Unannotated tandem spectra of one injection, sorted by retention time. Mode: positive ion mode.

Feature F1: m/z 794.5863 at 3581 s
msms = [(120.9659,663),(132.1381,2141),(164.0082,2152),(184.0731,10000),(264.2680,682),(265.2717,409),(390.3075,404),(631.5636,1157),(653.5465,5112),(751.5249,1103)]

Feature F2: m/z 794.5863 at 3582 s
msms = [(184.0615,1294),(405.3423,572),(609.7228,411),(613.7120,671),(639.7731,467),(653.6807,10000),(751.6408,3267)]

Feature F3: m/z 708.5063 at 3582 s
msms = [(439.2024,421),(495.2650,6426),(551.3281,10000),(607.3906,6040),(663.4527,1306)]

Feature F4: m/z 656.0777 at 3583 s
msms = [(203.2496,714),(262.2943,731),(341.3504,1418),(367.4451,699),(369.4360,1896),(371.3705,1431),(428.5107,779),(553.7626,892),(567.7459,951),(599.5890,2871),(600.5172,1951),(637.7603,10000),(638.8525,5283),(639.7319,1750)]

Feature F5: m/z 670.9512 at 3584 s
msms = [(283.3353,3712),(284.3280,5867),(285.3165,3102),(311.3598,4455),(313.3762,3390),(523.6253,1181),(537.7118,1672),(557.7899,859),(613.5181,2442),(614.5612,5134),(615.5823,2104),(652.7108,4653),(653.5659,10000),(654.4423,3186)]

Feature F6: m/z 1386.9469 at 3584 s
msms = [(388.2758,3875),(658.6252,1339),(725.7277,1988),(747.8517,1662),(789.6899,1150),(802.6045,671),(803.8431,1992),(1020.8914,10000),(1021.8535,2085),(1182.8722,1208),(1183.9875,4032),(1214.5511,1624),(1334.2052,1813)]

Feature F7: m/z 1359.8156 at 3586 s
msms = [(296.3153,2624),(304.1926,2453),(343.7133,2522),(495.2262,3589),(509.0360,2870),(577.5027,2289),(579.4647,2407),(848.8264,2746),(994.7139,10000),(995.7220,3299),(1099.3936,2362),(1105.2186,2855),(1130.8738,2469),(1279.7310,3099)]

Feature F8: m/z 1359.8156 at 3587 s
msms = [(730.3022,1399),(994.8065,10000),(995.8375,4158),(1156.8545,7206),(1157.9318,3638),(1267.7727,620),(1331.4587,427)]

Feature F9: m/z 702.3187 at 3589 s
msms = [(311.3777,481),(339.2984,2563),(364.2858,10000),(390.4148,6024),(392.3864,1949),(642.8114,403),(643.7997,529),(645.5637,547),(683.6774,2077),(684.7247,4907),(685.4469,994)]

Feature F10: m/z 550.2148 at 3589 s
msms = [(147.0655,764),(149.0447,2798),(167.0551,440),(207.0322,984),(221.0841,10000),(225.0428,3467),(239.0946,3442),(264.2678,858),(265.2714,938),(281.0507,2346),(295.1026,2957),(299.0615,1619),(355.0695,977),(369.1213,2039)]

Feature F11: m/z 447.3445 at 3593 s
msms = [(99.1007,2025),(141.1254,7798),(149.0344,687),(289.1593,10000),(307.2066,3494)]

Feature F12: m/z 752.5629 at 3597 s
msms = [(361.2884,2104),(364.1992,1816),(389.3330,884),(390.3689,447),(392.3104,10000),(611.6373,430),(734.6145,1906)]

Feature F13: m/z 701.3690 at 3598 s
msms = [(306.3832,591),(307.3712,625),(324.3964,2603),(325.3444,3931),(326.2635,732),(341.9464,1132),(343.0663,495),(641.7876,1103),(643.6801,659),(645.5903,902),(682.9210,1665),(684.1227,10000)]

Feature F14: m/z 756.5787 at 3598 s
msms = [(95.0851,544),(184.0732,858),(266.2845,406),(267.2873,470),(363.2892,1146),(364.2887,2037),(365.2684,1744),(366.2672,732),(391.3205,4731),(392.3236,10000),(393.3267,7349),(615.5708,2161)]

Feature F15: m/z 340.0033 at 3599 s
msms = [(91.0080,88),(104.0161,152),(105.0240,117),(121.0189,137),(124.0224,120),(130.9912,1447),(168.9886,87),(196.9829,514),(216.9887,112),(218.9847,268),(230.0210,111),(263.0112,146),(276.0423,2159),(340.0043,10000)]

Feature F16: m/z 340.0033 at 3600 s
msms = [(95.0670,549),(104.1302,1729),(196.9700,513),(219.0497,1487),(263.0964,3198),(265.2697,2775),(276.0497,10000),(276.7591,456)]

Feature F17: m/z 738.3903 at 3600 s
msms = [(266.3331,6922),(267.3258,6864),(294.3469,1711),(295.3538,1466),(361.3390,2233),(378.3316,10000),(482.4415,2000),(551.6214,1350),(682.6588,2035),(695.5060,6842),(703.6580,3674),(719.7551,3063),(720.7792,5461),(721.7416,2976)]

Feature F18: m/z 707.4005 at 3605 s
msms = [(184.0452,2286),(322.0141,10000),(333.3665,2576),(351.3825,9438),(651.5923,887),(688.6747,818),(689.7520,2759),(690.4658,7568)]

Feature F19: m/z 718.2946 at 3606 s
msms = [(184.0460,4233),(379.3228,503),(577.5544,10000),(699.6809,952),(700.6561,1349)]

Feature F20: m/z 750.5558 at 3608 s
msms = [(184.0220,10000),(185.1721,1233),(340.1268,952),(361.3508,1300),(364.2355,3628),(387.2859,2394),(390.3536,5459),(392.4553,839),(607.3272,1333),(609.7575,724),(661.9855,759),(663.6247,2705),(691.1055,811),(732.7248,1730)]

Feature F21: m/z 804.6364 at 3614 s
msms = [(184.0641,10000),(185.0645,2085),(387.3961,562),(392.3193,693),(418.3204,2245),(760.6690,1141),(761.7174,942),(786.7682,923)]

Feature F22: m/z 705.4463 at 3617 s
msms = [(95.0272,471),(95.8773,559),(184.0732,10000),(185.0773,1082),(203.0618,535),(237.8745,506),(262.1191,529),(283.1156,463),(347.2578,773),(614.3612,591),(633.5078,575),(705.4554,2266)]

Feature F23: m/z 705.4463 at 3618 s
msms = [(184.1040,4821),(185.1837,1202),(314.3713,1573),(392.3174,7704),(393.2873,7277),(564.6058,2971),(645.6987,874),(647.7398,1950),(649.6362,1468),(659.6236,914),(669.6430,1903),(686.8068,2322),(687.7457,10000),(688.5533,2929)]

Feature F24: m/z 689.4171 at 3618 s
msms = [(465.2536,487),(521.3166,4158),(577.3798,10000),(633.4416,9697)]

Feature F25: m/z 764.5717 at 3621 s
msms = [(102.1274,10000),(184.0731,8945),(185.0766,1790),(186.0772,723),(292.2999,439)]

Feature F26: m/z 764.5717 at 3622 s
msms = [(184.0816,7583),(185.1024,2015),(186.1189,402),(579.5745,10000),(584.7023,539),(623.6203,609),(663.6199,518),(721.5983,1053),(746.3892,508)]

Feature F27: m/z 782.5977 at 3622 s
msms = [(364.2636,467),(365.2530,434),(390.3345,3557),(391.3265,5112),(392.2921,4114),(393.2745,2061),(394.3034,545),(640.9315,673),(641.6252,10000),(763.6570,455),(764.6253,1580)]

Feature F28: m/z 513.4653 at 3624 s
msms = [(145.1154,479),(173.1127,2603),(201.1646,10000),(202.0849,872),(219.1336,724),(243.2690,760),(457.4573,563),(495.5803,984),(496.6076,1167)]

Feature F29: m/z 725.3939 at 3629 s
msms = [(311.3576,1454),(351.4028,1107),(361.3069,2532),(362.3318,2559),(364.2630,7524),(365.2831,6162),(627.6120,2366),(667.7528,1476),(668.6584,2001),(669.6633,6978),(689.8841,1105),(706.9059,2837),(707.7333,10000),(708.6264,3301)]

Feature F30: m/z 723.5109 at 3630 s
msms = [(184.0452,2142),(339.9490,1350),(349.3019,983),(371.0301,3569),(372.0637,2001),(373.0327,3025),(552.1373,572),(663.7260,1337),(664.5262,4763),(667.5973,3013),(678.5939,790),(704.8027,1138),(705.8035,4597),(706.4225,10000)]

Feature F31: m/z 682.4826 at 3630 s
msms = [(283.2630,1028),(297.2784,7905),(311.2937,10000),(312.2971,2048),(313.3000,1216)]

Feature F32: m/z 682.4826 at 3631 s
msms = [(283.2610,1083),(297.2857,7637),(311.2979,10000),(312.3272,1823),(313.2769,1288),(325.3856,586),(327.0537,482),(396.3953,757),(552.4708,475),(624.8192,558),(626.5933,654),(647.6346,964),(664.7222,2961),(665.6628,1372)]

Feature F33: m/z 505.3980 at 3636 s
msms = [(123.1016,1109),(125.0897,488),(137.1604,731),(165.1258,551),(253.3089,430),(281.2624,443),(295.3387,608),(351.2700,582),(365.4331,515),(421.5161,596),(447.4770,580),(449.4990,830),(487.5239,10000),(488.5536,489)]

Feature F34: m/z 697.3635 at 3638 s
msms = [(305.2790,1930),(323.3129,10000),(339.9648,2438),(678.9050,741),(680.2267,7920)]

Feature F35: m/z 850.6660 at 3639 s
msms = [(184.0073,10000),(255.2609,551),(480.5229,502),(481.5484,449),(667.6232,429),(709.6364,2566),(791.5862,2399)]

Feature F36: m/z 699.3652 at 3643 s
msms = [(305.3819,2664),(306.3595,1058),(307.3332,1144),(323.3066,6694),(324.4024,3557),(325.3885,4573),(342.0573,2400),(453.4338,1296),(475.3907,2128),(524.5601,1334),(552.7411,986),(680.4929,1093),(681.8193,10000),(682.4523,9053)]

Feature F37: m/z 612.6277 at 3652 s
msms = [(268.3260,852),(296.3420,1738),(312.3314,653),(324.3899,955),(454.4966,1024),(468.5289,1096),(482.5108,1151),(496.5355,1420),(510.5934,1449),(524.5684,1659),(538.5795,1375),(552.6293,1085),(566.6206,647),(594.6630,10000)]

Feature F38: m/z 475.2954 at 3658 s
msms = [(109.0584,692),(155.2029,697),(163.1165,575),(165.2121,726),(289.2986,784),(303.2495,525),(307.2507,679),(335.3561,562),(363.2806,1157),(391.4677,469),(405.4728,687),(419.2600,8140),(457.4416,10000),(458.4260,513)]

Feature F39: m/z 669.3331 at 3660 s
msms = [(283.2630,10000),(284.2662,1609),(311.2940,8887),(312.2975,1838),(612.4659,862),(613.4750,514)]

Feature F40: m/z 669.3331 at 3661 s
msms = [(282.2790,905),(283.2675,9414),(284.2467,1692),(295.2617,5757),(309.2660,1044),(311.3148,10000),(312.3192,2185),(339.8779,1814),(611.6296,1082),(612.5151,5215),(613.5110,7363),(650.7833,5342),(651.6903,8545),(652.3788,7915)]

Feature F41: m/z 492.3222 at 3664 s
msms = [(153.1773,459),(240.2341,417),(268.3301,570),(366.4309,878),(421.2738,459),(433.5287,414),(436.5028,822),(447.3348,4786),(449.4429,646),(460.5570,635),(473.5417,2039),(474.5175,10000),(475.4612,1053)]

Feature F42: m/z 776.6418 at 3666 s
msms = [(184.0732,10000),(185.0767,2168),(186.0773,750),(652.6000,1378)]

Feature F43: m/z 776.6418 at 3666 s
msms = [(184.0398,8174),(185.0525,1978),(186.0682,577),(652.6359,10000),(733.5855,638)]

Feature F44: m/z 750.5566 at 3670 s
msms = [(184.0731,10000),(185.0766,2612),(186.0775,1067)]

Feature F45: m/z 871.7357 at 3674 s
msms = [(685.7673,878),(686.6992,10000),(687.7560,475),(688.6558,1346),(689.8085,510),(811.7756,704),(812.7446,5049),(813.6462,4768),(853.8834,1098)]

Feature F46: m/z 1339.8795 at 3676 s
msms = [(566.7327,1068),(632.7570,1232),(768.4833,1166),(773.9622,1173),(774.8262,10000),(788.6215,1205),(853.9532,836),(956.8241,2441),(971.6996,839),(974.8679,835),(1119.0371,6265),(1136.8582,4460),(1279.0146,639),(1321.9487,4609)]

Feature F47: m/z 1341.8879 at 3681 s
msms = [(633.7254,2135),(651.6542,900),(746.7505,1013),(748.8256,3252),(774.7910,7817),(775.6879,1631),(776.8909,1298),(790.8632,1461),(874.8133,10000),(973.8586,1070),(1120.1305,1015),(1121.0210,916),(1139.0890,1504),(1324.1852,2260)]

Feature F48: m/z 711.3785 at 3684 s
msms = [(319.3245,2249),(337.2753,10000),(339.9622,2654),(565.6672,446),(587.6537,537),(655.4962,1293),(693.0606,1326),(694.2079,7178)]

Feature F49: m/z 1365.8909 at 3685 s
msms = [(144.9704,497),(155.0635,511),(184.0731,1335),(199.2238,584),(322.2991,505),(506.8367,521),(999.7527,893),(1000.7250,724),(1007.7074,552),(1012.0677,609),(1022.8892,512),(1219.1715,521),(1365.8729,10000)]

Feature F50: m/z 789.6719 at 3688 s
msms = [(184.0385,10000),(185.0676,2231),(186.0764,580),(771.7832,1675)]

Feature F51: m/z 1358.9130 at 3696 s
msms = [(632.7034,4088),(774.7283,9749),(775.7617,7429),(790.6526,8068),(791.8227,10000),(865.7352,4233),(994.7850,4471),(1156.8401,7222),(1174.8657,5396),(1176.1409,9203),(1176.8781,4612),(1257.9286,6070),(1317.8203,6266),(1341.0732,3755)]

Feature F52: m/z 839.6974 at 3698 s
msms = [(184.0490,10000),(470.5767,1732),(654.6505,1755),(656.6329,594),(779.7057,1702),(780.6636,3750),(821.7874,2869)]

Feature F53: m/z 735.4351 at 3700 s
msms = [(184.0597,1770),(322.0312,2356),(361.3771,3557),(379.3718,10000),(594.6414,459),(717.0875,491),(718.3282,4375)]

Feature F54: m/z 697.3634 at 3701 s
msms = [(305.3802,1906),(311.3362,1620),(323.3057,10000),(340.0379,3872),(566.7054,619),(641.5065,2137),(678.7619,2100),(679.6735,4045),(680.3599,7290)]

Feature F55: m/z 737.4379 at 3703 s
msms = [(322.0481,2834),(323.1219,1823),(323.9915,2720),(361.3646,4399),(362.3678,1320),(379.4693,10000),(380.4396,6504),(381.3812,8418),(591.6686,1048),(613.6870,1443),(681.5845,1112),(718.0455,926),(719.5985,3896),(720.4996,9497)]

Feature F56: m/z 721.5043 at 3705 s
msms = [(184.0603,10000),(185.0491,677),(365.3867,1439),(379.3656,618),(580.7261,1355),(663.6868,475),(665.7682,857),(676.7729,470),(686.7919,414),(702.7623,853),(703.7961,2637),(704.8675,1980)]

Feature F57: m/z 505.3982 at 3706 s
msms = [(109.0333,525),(123.1404,1069),(125.1652,651),(137.1744,937),(139.1615,434),(165.2032,412),(193.1546,932),(221.2496,416),(235.2113,562),(446.8144,426),(469.5508,793),(486.7593,921),(487.5240,10000),(488.4238,716)]

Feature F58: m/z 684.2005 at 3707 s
msms = [(149.0447,2966),(207.0321,871),(221.0841,4656),(225.0427,2910),(239.0946,1521),(266.9988,908),(281.0507,1719),(285.0092,2021),(299.0614,1351),(341.0172,10000),(355.0696,6968),(359.0279,8213),(400.9840,1660),(429.0878,4160)]

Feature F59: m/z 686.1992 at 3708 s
msms = [(149.0446,5708),(221.0840,7065),(225.0428,4675),(341.0171,9814),(342.0173,5425),(343.0152,10000),(355.0694,6260),(356.0704,3840),(357.0673,7144),(359.0279,8506),(360.0284,4351),(361.0257,8647),(429.0874,2546),(431.0859,5522)]

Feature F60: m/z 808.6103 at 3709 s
msms = [(361.2763,1049),(362.2858,1569),(392.2943,1990),(393.3105,2339),(394.3039,926),(416.3259,1076),(420.3392,1295),(421.3370,1884),(446.3916,5889),(447.3724,10000),(448.3378,5112),(667.5876,5713),(789.6653,1198),(790.6370,3406)]

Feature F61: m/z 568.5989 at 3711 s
msms = [(267.3092,1387),(268.3235,1594),(300.3715,10000),(301.3212,497),(549.6613,693),(550.6428,1124)]

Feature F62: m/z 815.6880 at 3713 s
msms = [(184.0787,10000),(185.0852,2449),(186.0587,994),(630.6861,1371),(797.7900,3062)]

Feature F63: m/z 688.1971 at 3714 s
msms = [(149.0445,4785),(221.0837,4094),(223.0797,3503),(283.2629,3633),(341.0168,3586),(342.0170,3408),(343.0147,10000),(344.0155,3364),(345.0131,4136),(357.0674,7188),(359.0605,3318),(361.0253,8530),(362.0263,3557),(431.0857,3530)]

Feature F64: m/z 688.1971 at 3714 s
msms = [(255.2596,2842),(283.3097,5068),(311.3279,3677),(343.0765,1523),(357.1240,2230),(358.1005,1044),(359.1065,996),(429.0960,1428),(430.1334,2365),(431.1014,10000),(432.1024,5874),(433.0902,8774),(669.7375,1122),(671.4150,5825)]

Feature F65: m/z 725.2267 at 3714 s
msms = [(361.2757,2045),(362.2766,1294),(364.3026,10000),(365.3043,3735),(425.3494,1427),(426.3789,910),(451.4313,1279),(577.5701,1619),(578.6820,1252),(668.5897,2208),(669.6057,5024),(706.7097,2708),(707.6874,8091),(708.5415,3359)]

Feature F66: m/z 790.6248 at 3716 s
msms = [(184.0490,10000),(185.0436,1033),(605.6064,696),(606.6249,6709)]

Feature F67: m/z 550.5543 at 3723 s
msms = [(123.1378,552),(137.1070,505),(211.2382,536),(221.2775,483),(239.2523,4373),(267.2900,487),(494.7411,927),(495.4051,1074),(515.6144,676),(518.6223,645),(532.5801,2428),(533.5892,10000)]

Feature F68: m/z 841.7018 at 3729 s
msms = [(184.0555,7334),(185.1381,1887),(186.1291,544),(340.1200,724),(655.6160,975),(656.6339,10000),(782.6733,402),(783.7670,454),(790.6255,419),(823.7711,3298)]

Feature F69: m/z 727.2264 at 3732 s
msms = [(118.1555,2143),(140.1104,2349),(262.2410,2203),(266.2849,5721),(280.3001,3419),(308.9485,2438),(342.3072,2375),(363.1724,10000),(404.2552,2466),(482.3555,2200),(517.5356,2180),(555.3066,2445),(669.6519,4649),(724.3703,2822)]

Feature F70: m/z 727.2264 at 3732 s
msms = [(364.2770,2957),(365.2510,2340),(419.3095,2839),(468.3374,1432),(475.2648,6744),(481.4582,1798),(482.4952,1824),(667.7653,1356),(669.7242,7061),(670.6013,3124),(671.4728,2402),(708.7304,2562),(709.6863,10000),(710.8398,1530)]

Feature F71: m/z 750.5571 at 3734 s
msms = [(184.0618,10000),(185.1088,2385),(186.0373,693),(361.2368,1108),(364.2744,3879),(387.3041,1704),(390.2723,4795),(451.2811,734),(603.5344,1003),(609.5864,1992),(626.6113,1207),(694.5782,938),(732.6810,2456),(733.6806,845)]

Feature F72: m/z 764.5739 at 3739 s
msms = [(184.0696,2520),(185.0480,544),(255.2840,569),(266.3155,428),(294.3204,605),(465.4704,657),(467.4135,6309),(491.4124,10000),(493.4239,641),(575.5773,4749),(579.6097,2507),(729.6498,1174),(746.8705,741),(747.7469,1644)]

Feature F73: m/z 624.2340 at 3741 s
msms = [(147.0654,1031),(149.0446,3853),(167.0550,514),(207.0321,1787),(209.0113,437),(221.0840,10000),(225.0426,6318),(239.0945,3452),(281.0504,3035),(295.1023,3757),(299.0612,2255),(313.1130,450),(355.0696,837),(369.1212,1127)]

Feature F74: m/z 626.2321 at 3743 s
msms = [(149.0447,3333),(221.0841,10000),(222.0847,2722),(223.0807,4128),(225.0426,4216),(227.0390,1742),(239.0946,3159),(241.0914,1460),(281.0506,1721),(283.0478,1515),(295.1026,4092),(296.1036,1995),(297.1000,3623),(371.1189,2308)]

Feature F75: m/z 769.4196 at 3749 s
msms = [(184.0591,519),(395.4431,5454),(628.6405,2076),(750.9736,851),(752.3361,10000)]

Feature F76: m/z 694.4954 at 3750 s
msms = [(123.1173,1968),(136.0569,1823),(142.8926,1849),(184.0723,3779),(292.8489,1838),(307.2621,4395),(309.2785,10000),(311.2964,4264),(323.3288,4066),(328.8834,1855),(356.3882,6338),(389.1557,1787),(620.6780,2184),(634.6916,3272)]

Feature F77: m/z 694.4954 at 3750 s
msms = [(307.3479,1254),(309.3520,2821),(311.2386,1694),(617.6711,1125),(620.7959,1586),(631.8141,1231),(634.9061,3602),(636.6680,1422),(638.5328,2226),(639.6460,1266),(659.7545,3685),(675.8281,1820),(676.8181,10000),(677.7098,9649)]

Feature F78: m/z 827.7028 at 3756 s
msms = [(184.0955,10000),(686.6817,2107),(809.7990,2410)]

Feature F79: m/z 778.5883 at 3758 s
msms = [(102.1273,10000),(184.0730,2035),(185.0768,567),(365.3409,1011),(387.2882,1948),(389.3047,992),(653.5991,406),(654.6104,851)]

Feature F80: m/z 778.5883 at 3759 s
msms = [(387.4564,3086),(389.3658,1771),(390.3149,5024),(392.3422,10000),(418.4019,1793),(593.6794,1914),(637.6932,4375),(653.7242,1888),(654.6974,3494),(735.6765,1655),(743.7606,5054),(759.8927,1505),(760.7581,4370),(761.7558,2769)]

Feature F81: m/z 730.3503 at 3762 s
msms = [(184.0939,480),(309.1678,236),(339.2919,889),(364.2554,1780),(367.3660,588),(392.2679,3572),(418.2854,464),(589.6137,193),(671.7159,306),(693.7380,274),(711.7974,1836),(712.7134,2253),(713.5509,492),(730.3467,10000)]

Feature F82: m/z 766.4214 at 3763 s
msms = [(102.1271,731),(184.0730,6201),(236.2362,1447),(264.2677,1344),(294.3148,10000),(295.3181,8105),(296.3226,522),(625.5101,436)]

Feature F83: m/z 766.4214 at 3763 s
msms = [(184.1607,2373),(294.3488,5982),(295.3495,4630),(406.4575,2159),(493.4871,2226),(581.6511,2486),(586.7385,5074),(625.6293,10000),(641.7667,2645),(710.7162,2669),(723.7487,3870),(747.8478,2415),(748.8563,4865),(749.7167,3406)]

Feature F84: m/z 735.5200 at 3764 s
msms = [(95.0851,517),(124.9995,555),(184.0731,10000),(185.0767,1235),(322.0141,739)]

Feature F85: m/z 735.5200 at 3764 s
msms = [(184.0512,6650),(185.1314,782),(321.9823,8062),(361.3615,3921),(379.3413,10000),(717.0168,1197),(718.3162,8672)]

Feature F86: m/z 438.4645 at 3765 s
msms = [(327.1960,424),(354.4214,2586),(383.1530,10000),(420.4733,1012),(421.4925,437)]

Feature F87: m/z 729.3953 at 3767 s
msms = [(297.3410,544),(309.3175,690),(334.4082,681),(339.2798,977),(342.1443,1881),(343.0834,941),(344.1773,615),(354.4382,624),(355.3936,1271),(647.8779,671),(697.9181,779),(710.8519,2401),(711.8598,9146),(712.5764,10000)]

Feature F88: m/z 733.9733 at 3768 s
msms = [(184.0559,10000),(185.0319,585),(592.6768,1166),(645.7646,541),(673.7438,520),(675.8229,547),(677.4348,538),(687.8434,414),(715.7994,2244),(716.8606,695)]

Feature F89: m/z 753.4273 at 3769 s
msms = [(362.3472,2150),(364.3070,3367),(365.3149,3337),(389.3188,1426),(390.3098,2761),(392.3237,7920),(393.3608,5977),(611.7286,1329),(612.6901,3423),(696.6138,4897),(697.6079,4426),(734.7104,2776),(735.7390,10000),(736.6014,2273)]

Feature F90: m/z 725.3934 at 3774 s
msms = [(333.3643,2632),(340.0441,2194),(351.3602,10000),(708.2660,6089)]

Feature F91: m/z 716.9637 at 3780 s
msms = [(184.1146,1815),(575.5901,1396),(576.8365,925),(587.5850,1031),(605.6266,1038),(641.6499,708),(657.7702,1630),(658.7533,2356),(660.5969,1656),(661.6243,4722),(680.6893,1138),(681.7614,1945),(698.7065,10000),(699.7280,9087)]

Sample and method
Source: Homo sapiens
Acquired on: LTQ Orbitrap Velos
Study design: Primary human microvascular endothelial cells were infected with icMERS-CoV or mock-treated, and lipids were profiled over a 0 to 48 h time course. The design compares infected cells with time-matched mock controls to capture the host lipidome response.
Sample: time: 0 h; treatment: mock infection; material: primary human microvascular endothelial cells; method: lipidomics, positive mode, HSS T3 column, LTQ Orbitrap Velos; extract: MPLEx chloroform phase (lipids)
Dataset: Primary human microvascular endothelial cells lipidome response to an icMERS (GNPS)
